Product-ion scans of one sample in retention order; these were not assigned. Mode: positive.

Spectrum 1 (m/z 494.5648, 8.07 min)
494.5669 = 999, 242.2866 = 35

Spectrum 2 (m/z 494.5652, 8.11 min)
494.5658 = 999, 242.2844 = 32

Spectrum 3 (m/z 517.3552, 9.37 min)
517.3531 = 999, 517.8545 = 653

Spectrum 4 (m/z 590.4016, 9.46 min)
590.4003 = 999, 587.5454 = 231, 588.5466 = 121, 504.3461 = 49

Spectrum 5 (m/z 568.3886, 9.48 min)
568.3875 = 999, 282.2791 = 207, 310.3119 = 181, 566.4369 = 129, 327.3342 = 71, 217.1039 = 66, 311.3145 = 64, 300.2839 = 53, 281.2918 = 45, 299.2990 = 41

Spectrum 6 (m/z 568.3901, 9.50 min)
568.3873 = 999, 282.2776 = 263, 310.3085 = 249, 311.3120 = 73, 327.3416 = 69, 300.2901 = 67, 283.2794 = 54, 299.3083 = 50, 565.5742 = 38, 281.2945 = 35

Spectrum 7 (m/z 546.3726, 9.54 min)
546.3740 = 999, 546.4872 = 57

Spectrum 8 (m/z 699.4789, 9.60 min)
699.4787 = 999, 575.5043 = 139, 599.5084 = 95, 601.5166 = 83, 603.5385 = 82, 602.5137 = 54, 576.5068 = 46

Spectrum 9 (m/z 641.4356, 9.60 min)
641.4340 = 999, 283.2620 = 317, 311.2957 = 291, 638.6068 = 212, 639.6087 = 124, 312.2968 = 70, 399.2815 = 55, 283.2205 = 47

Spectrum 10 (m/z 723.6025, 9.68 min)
723.6005 = 999, 309.2976 = 36

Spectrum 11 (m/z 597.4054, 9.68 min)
597.4074 = 999, 595.3791 = 28

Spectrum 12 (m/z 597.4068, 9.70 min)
597.4085 = 999, 597.9062 = 681

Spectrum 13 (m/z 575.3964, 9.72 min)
575.3939 = 999, 135.1197 = 24

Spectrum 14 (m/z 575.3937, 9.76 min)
575.3940 = 999, 333.1908 = 41

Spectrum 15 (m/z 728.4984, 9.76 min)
728.4970 = 999, 601.5403 = 34, 184.0720 = 25, 505.3475 = 25

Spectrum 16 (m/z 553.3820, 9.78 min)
553.3814 = 999, 550.6273 = 166, 551.6324 = 59, 333.1859 = 49, 551.3534 = 30

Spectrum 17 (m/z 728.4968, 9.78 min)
728.4982 = 999, 601.5206 = 64, 447.2841 = 29, 184.0775 = 25

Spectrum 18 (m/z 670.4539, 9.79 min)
670.4509 = 999, 575.5067 = 158, 667.4036 = 132, 311.2902 = 76, 333.1882 = 60, 576.5052 = 46, 377.2208 = 38

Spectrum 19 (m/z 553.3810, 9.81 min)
553.3820 = 999, 550.6270 = 240, 551.6276 = 174, 551.3547 = 49, 494.5625 = 41

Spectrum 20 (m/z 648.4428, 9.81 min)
648.4427 = 999, 333.1862 = 25, 294.2094 = 23

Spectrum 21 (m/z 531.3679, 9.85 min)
531.3681 = 999, 361.1923 = 42

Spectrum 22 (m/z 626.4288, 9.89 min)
623.0311 = 999, 624.0327 = 278, 626.4295 = 216, 541.0096 = 106, 559.0190 = 51, 622.0314 = 41

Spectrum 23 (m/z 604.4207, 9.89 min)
604.4149 = 999, 377.2193 = 25, 289.1657 = 21, 133.0853 = 21

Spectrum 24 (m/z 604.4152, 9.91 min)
604.4151 = 999, 333.1818 = 22, 377.2171 = 21

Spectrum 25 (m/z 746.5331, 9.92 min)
605.5502 = 999, 606.5513 = 519, 308.2938 = 489, 603.5348 = 376, 575.5036 = 361, 577.5193 = 149, 184.0724 = 146, 602.5211 = 143, 109.1023 = 125, 309.2971 = 120, 265.2533 = 105, 607.5565 = 103, 339.2884 = 100, 447.2935 = 99, 604.5385 = 95, 679.4618 = 94, 576.5088 = 90, 389.2511 = 83, 505.3294 = 82, 621.4221 = 82, 233.1733 = 67, 743.5070 = 67, 310.3071 = 67, 737.5017 = 65, 117.0913 = 65, 306.2795 = 57, 578.5165 = 57, 175.1322 = 54

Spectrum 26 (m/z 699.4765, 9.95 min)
699.4774 = 999, 575.5029 = 119, 603.5312 = 90, 601.5222 = 80, 599.5031 = 76, 333.1913 = 55, 133.0883 = 51, 602.5268 = 51, 577.5079 = 46, 576.5118 = 43, 377.2180 = 41, 600.5162 = 39, 263.2367 = 32, 675.4249 = 31

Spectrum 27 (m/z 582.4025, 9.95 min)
582.4028 = 999, 558.0229 = 58, 579.3413 = 40, 580.3549 = 27

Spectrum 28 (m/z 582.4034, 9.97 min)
582.4023 = 999, 558.0162 = 50, 580.3536 = 35, 579.3590 = 29, 333.1893 = 21, 184.0755 = 16, 506.3358 = 16

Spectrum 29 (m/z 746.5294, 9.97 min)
605.5502 = 999, 606.5549 = 453, 308.2938 = 405, 575.5015 = 387, 603.5321 = 230, 389.2536 = 173, 306.2809 = 125, 577.5165 = 120, 576.5068 = 119, 184.0742 = 112, 447.2956 = 107, 607.5522 = 103, 505.3359 = 98, 604.5332 = 95, 117.0901 = 90, 339.2880 = 90, 309.2948 = 86, 109.1000 = 85, 679.4581 = 85, 621.4185 = 83, 265.2516 = 80, 175.1342 = 78, 744.8370 = 76, 602.5252 = 75, 743.4988 = 74, 563.3804 = 71, 506.3459 = 64, 310.3049 = 63

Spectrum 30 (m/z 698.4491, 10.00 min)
698.4496 = 999, 575.5033 = 117, 601.5223 = 89, 675.4465 = 82, 599.5026 = 63, 675.9536 = 43, 597.4948 = 38, 603.5363 = 38, 602.5281 = 33, 695.4672 = 31, 600.5097 = 29, 337.2736 = 24, 576.5031 = 23

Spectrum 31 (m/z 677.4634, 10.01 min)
677.4628 = 999, 184.0739 = 310, 577.5127 = 51, 576.5071 = 48, 333.1927 = 34, 185.0786 = 33, 578.5157 = 26, 133.1014 = 24, 675.5346 = 23

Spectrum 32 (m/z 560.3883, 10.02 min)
560.3900 = 999, 282.2784 = 51, 557.4336 = 34, 310.3168 = 27, 333.1968 = 18

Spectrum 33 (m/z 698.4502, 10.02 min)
698.4496 = 999, 575.5037 = 120, 599.5114 = 118, 601.5239 = 115, 675.4462 = 88, 602.5270 = 67, 263.2383 = 46, 576.5103 = 45, 675.9479 = 40, 695.4645 = 39, 603.5300 = 37, 600.5089 = 36, 475.2854 = 33

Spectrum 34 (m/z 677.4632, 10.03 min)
677.4588 = 999, 184.0723 = 453, 576.5031 = 75, 577.5187 = 67, 239.2352 = 63, 157.1190 = 44, 578.5209 = 44

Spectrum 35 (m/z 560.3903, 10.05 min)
560.3884 = 999, 389.2509 = 46

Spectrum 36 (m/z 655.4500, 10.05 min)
655.4482 = 999, 653.3828 = 25

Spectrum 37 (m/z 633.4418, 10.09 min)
633.4377 = 999, 233.1552 = 23, 283.2574 = 18, 477.2658 = 17

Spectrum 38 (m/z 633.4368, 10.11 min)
633.4366 = 999, 377.2167 = 21, 311.2969 = 20, 630.0797 = 19

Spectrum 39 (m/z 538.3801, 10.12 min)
538.3774 = 999, 536.6108 = 975, 282.2806 = 201, 535.3036 = 75, 536.3198 = 68, 299.3088 = 61, 363.7935 = 58, 471.7872 = 55, 426.7997 = 53

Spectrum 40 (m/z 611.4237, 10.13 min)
611.4235 = 999, 133.0870 = 54, 89.0595 = 25

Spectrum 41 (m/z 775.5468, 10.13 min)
184.0729 = 999, 447.2918 = 235, 195.0003 = 202, 389.2508 = 187, 631.5706 = 185, 117.0905 = 157, 175.1318 = 153, 603.5325 = 146, 621.4157 = 146, 563.3754 = 140, 505.3273 = 137, 679.4563 = 133, 157.1049 = 131, 737.5033 = 124, 115.0753 = 119, 185.0808 = 101, 313.1980 = 98, 622.4208 = 97, 772.5182 = 93, 99.0788 = 73, 564.3809 = 70, 233.1765 = 69, 390.2591 = 68, 371.2458 = 63, 186.1237 = 61, 632.5758 = 61, 176.1351 = 57, 601.5173 = 56

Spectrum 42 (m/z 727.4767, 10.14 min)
727.4724 = 999, 704.9706 = 83, 601.5169 = 45, 704.4658 = 39, 599.4971 = 38, 724.4933 = 35, 602.5240 = 33, 533.3314 = 29, 705.4705 = 26, 725.5009 = 26, 603.5309 = 24, 600.4990 = 23

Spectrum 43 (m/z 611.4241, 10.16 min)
611.4241 = 999, 609.3510 = 35, 377.2179 = 24, 334.1910 = 22

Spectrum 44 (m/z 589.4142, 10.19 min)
589.4103 = 999, 558.0205 = 141, 587.5524 = 47, 586.0453 = 46, 89.0611 = 44

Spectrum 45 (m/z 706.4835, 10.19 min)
706.4826 = 999, 184.0711 = 45, 577.5206 = 38

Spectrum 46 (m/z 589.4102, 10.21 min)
589.4113 = 999, 558.0179 = 82, 587.5500 = 27, 559.0181 = 23, 333.1885 = 20, 563.3711 = 19

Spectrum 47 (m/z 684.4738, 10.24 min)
684.4709 = 999, 333.1800 = 34

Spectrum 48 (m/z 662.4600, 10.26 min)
662.4572 = 999, 624.9651 = 35, 333.1985 = 33, 89.0596 = 33, 294.2086 = 32

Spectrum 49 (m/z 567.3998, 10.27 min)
567.3961 = 999, 310.3111 = 111, 282.2776 = 103, 299.3047 = 54, 300.2961 = 26, 327.3379 = 25

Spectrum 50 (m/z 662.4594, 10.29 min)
662.4575 = 999, 311.2938 = 30

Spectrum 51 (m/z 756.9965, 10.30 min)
184.0732 = 999, 756.9930 = 253

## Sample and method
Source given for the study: food metagenome
MS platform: maXis
Extract: ethanol-water
Method: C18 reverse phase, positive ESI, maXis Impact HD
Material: food
Study: GFOP - Food - Plate1-26;28
Tags: Food, Global FoodOmics, GFOP, Beverage
Repository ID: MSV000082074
